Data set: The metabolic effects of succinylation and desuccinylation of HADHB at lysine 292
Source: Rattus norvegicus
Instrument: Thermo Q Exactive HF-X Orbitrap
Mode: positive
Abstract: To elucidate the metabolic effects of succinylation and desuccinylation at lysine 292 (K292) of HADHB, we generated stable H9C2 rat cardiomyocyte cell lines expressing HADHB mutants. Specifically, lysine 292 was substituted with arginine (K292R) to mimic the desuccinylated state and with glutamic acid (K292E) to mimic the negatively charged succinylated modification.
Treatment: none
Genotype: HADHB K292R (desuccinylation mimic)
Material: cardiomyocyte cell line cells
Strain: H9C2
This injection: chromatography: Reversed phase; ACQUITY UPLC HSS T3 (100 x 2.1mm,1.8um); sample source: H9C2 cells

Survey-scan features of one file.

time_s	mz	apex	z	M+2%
220	319.132	3.7e6	-	-
220	163.087	1.5e6	-	-
220	317.157	9.7e5	-	-
221	109.102	4.5e6	-	-
221	194.116	3.6e6	-	-
221	155.107	2.2e6	-	-
221	127.112	2.0e6	-	-
221	253.105	9.5e5	-	-
221	137.060	9.5e5	-	-
221	618.201	9.1e5	-	-
222	523.301	1.8e6	3	-
222	562.328	9.5e5	-	-
222	104.031	8.6e5	-	-
222	172.133	6.3e6	1	-
222	182.191	1.8e6	-	-
222	652.412	1.4e6	-	-
222	145.122	8.8e5	-	-
223	809.428	1.8e6	-	-
223	530.283	1.7e6	3	-
223	345.120	1.6e6	-	-
223	809.226	1.6e6	-	-
223	828.096	1.2e6	-	-
223	809.621	1.1e6	-	-
224	894.373	2.2e6	-	-
224	257.132	1.5e6	-	-
224	153.055	1.2e6	-	-
224	530.953	9.4e5	-	-
224	440.150	8.2e5	-	-
225	447.687	2.3e6	2	-
225	243.121	2.1e6	-	-
225	342.249	1.9e6	-	-
225	477.281	1.4e6	3	-
225	600.325	1.3e6	-	-
225	812.225	1.1e6	-	-
225	594.322	9.7e5	-	-
225	313.162	8.4e5	-	-
225	98.061	8.3e5	-	-
225	347.205	1.9e6	-	-
225	325.222	1.3e6	-	-
225	549.511	9.3e5	-	-
226	604.060	3.3e6	2	-
226	271.115	1.4e6	-	-
227	604.307	3.8e6	2	-
227	515.171	2.5e6	-	-
227	478.186	1.5e6	-	-
227	713.718	1.2e6	3	-
227	804.930	1.1e6	-	-
227	703.572	8.5e5	-	-
227	83.055	8.4e5	-	-
228	80.050	9.7e6	-	-
228	136.076	1.7e6	-	-
228	230.085	1.8e6	-	-
228	552.175	1.1e6	-	-
228	254.993	9.5e5	-	-
228	329.158	8.8e5	-	-
228	149.071	8.7e5	-	-
229	259.202	1.3e6	-	-
229	647.342	8.6e5	2	-
230	169.086	1.8e6	-	-
230	617.822	1.2e6	-	-
230	369.186	9.8e5	-	-
231	709.644	1.4e6	-	-
231	575.288	4.4e6	1	-
231	597.266	2.1e6	-	-
231	836.117	2.0e6	3	-
231	835.254	1.3e6	-	-
231	221.115	1.0e6	-	-
231	611.820	9.9e5	2	-
232	290.143	4.4e6	-	-
232	339.094	2.4e6	-	-
232	195.101	1.1e6	-	-
232	690.953	1.0e6	-	-
232	663.316	1.0e6	-	-
232	663.068	1.0e6	-	-
232	490.710	9.1e5	-	-
233	165.091	9.0e5	-	-
233	83.067	8.9e5	-	-
233	391.231	8.6e5	-	-
234	111.081	4.8e6	-	-
234	153.091	3.0e6	-	-
234	386.274	1.9e6	-	-
234	188.128	1.6e6	-	-
234	933.100	1.3e6	-	-
234	552.619	1.2e6	-	-
234	695.627	1.1e6	-	-
234	251.186	3.5e6	-	-
234	271.151	1.9e6	-	-
235	273.167	6.6e6	1	-
235	128.107	2.9e6	-	-
235	573.739	1.0e6	-	-
235	828.096	8.4e5	-	-
236	193.084	1.3e6	-	-
236	326.105	1.3e6	-	-
236	798.378	1.1e6	-	-
236	182.032	8.2e5	-	-
237	331.109	2.4e6	-	-
237	520.231	1.5e6	-	-
237	287.147	3.0e6	-	-
237	617.946	1.3e6	-	-
237	213.148	1.1e6	-	-
237	496.177	1.0e6	-	-
237	478.166	8.2e5	-	-
238	472.174	2.3e6	-	-
238	434.196	2.0e6	-	-
238	131.086	1.7e6	-	-
238	669.334	1.5e6	-	-
238	282.190	1.2e6	-	-
238	572.491	1.2e6	-	-
238	313.212	1.1e6	-	-
238	265.165	1.0e6	-	-
238	396.146	1.0e6	-	-
238	174.059	8.6e5	-	-
238	360.202	8.2e5	-	-
239	793.591	1.9e6	-	-
239	828.083	1.3e6	-	-
239	209.116	1.1e6	-	-
239	828.261	1.1e6	-	-
239	172.042	1.1e6	-	-
239	136.940	8.8e5	-	-
240	544.143	9.7e5	-	-
240	142.123	1.8e6	-	-
240	111.519	1.4e6	-	-
240	630.859	1.2e6	-	-
240	430.302	1.2e6	-	-
240	187.084	1.2e6	-	-
240	572.322	1.1e6	-	-
240	207.100	1.0e6	-	-
240	91.505	8.8e5	-	-
240	690.719	8.8e5	-	-
240	120.026	8.3e5	-	-
241	315.109	1.1e7	1	-
241	271.116	1.9e6	-	-
241	788.957	1.5e6	-	-
241	789.099	1.2e6	-	-
242	239.089	5.9e6	-	-
242	732.791	2.7e6	-	-
242	211.133	2.2e6	-	-
242	732.982	1.9e6	-	-
242	234.134	1.4e6	-	-
242	246.170	1.1e6	-	-
242	630.358	9.6e5	-	-
242	149.096	8.1e5	-	-
243	217.106	4.7e6	-	-
243	299.149	4.4e6	-	-
243	135.081	3.7e6	-	-
243	732.592	2.6e6	-	-
243	251.126	2.1e6	-	-
243	295.211	1.4e6	-	-
243	591.981	1.4e6	-	-
243	111.044	8.6e5	-	-
243	321.131	3.5e6	-	-
243	317.192	2.9e6	-	-
243	510.155	1.3e6	-	-
243	690.339	1.1e6	-	-
243	828.249	9.8e5	-	-
243	147.031	9.3e5	-	-
244	229.228	2.9e6	-	-
244	882.886	2.2e6	2	-
244	732.387	1.5e6	-	-
244	133.101	8.8e5	-	-
245	793.543	1.7e6	-	-
245	193.123	1.2e6	-	-
245	81.053	8.2e5	-	-
246	174.186	2.3e6	-	-
246	468.146	1.3e6	-	-
246	234.999	4.1e6	-	-
246	287.113	3.8e6	-	-
246	208.992	1.6e6	-	-
246	324.968	1.6e6	-	-
246	201.007	1.2e6	-	-
246	202.970	1.0e6	-	-
246	209.992	9.2e5	-	-
247	548.544	5.6e6	2	-
247	177.012	1.8e6	-	-
247	833.845	1.7e6	-	-
247	731.056	1.6e6	-	-
247	202.561	1.4e6	-	-
247	236.007	1.2e6	-	-
247	618.069	1.2e6	-	-
247	267.157	9.8e5	-	-
247	251.000	8.8e5	-	-
247	193.973	8.8e5	-	-
247	211.547	8.1e5	-	-
248	149.045	1.1e7	-	-
248	80.050	1.0e7	-	-
248	167.055	6.5e6	-	-
248	548.296	5.9e6	2	-
248	192.051	4.0e6	-	-
248	191.055	3.6e6	-	-
248	191.071	2.4e6	-	-
248	265.070	2.2e6	-	-
248	242.058	1.7e6	-	-
248	192.068	1.3e6	-	-
248	116.053	9.6e5	-	-
249	326.216	2.1e6	-	-
249	247.111	1.6e6	-	-
249	153.077	8.6e5	-	-
249	197.118	5.3e6	-	-
249	300.163	3.1e6	-	-
249	284.057	2.5e6	-	-
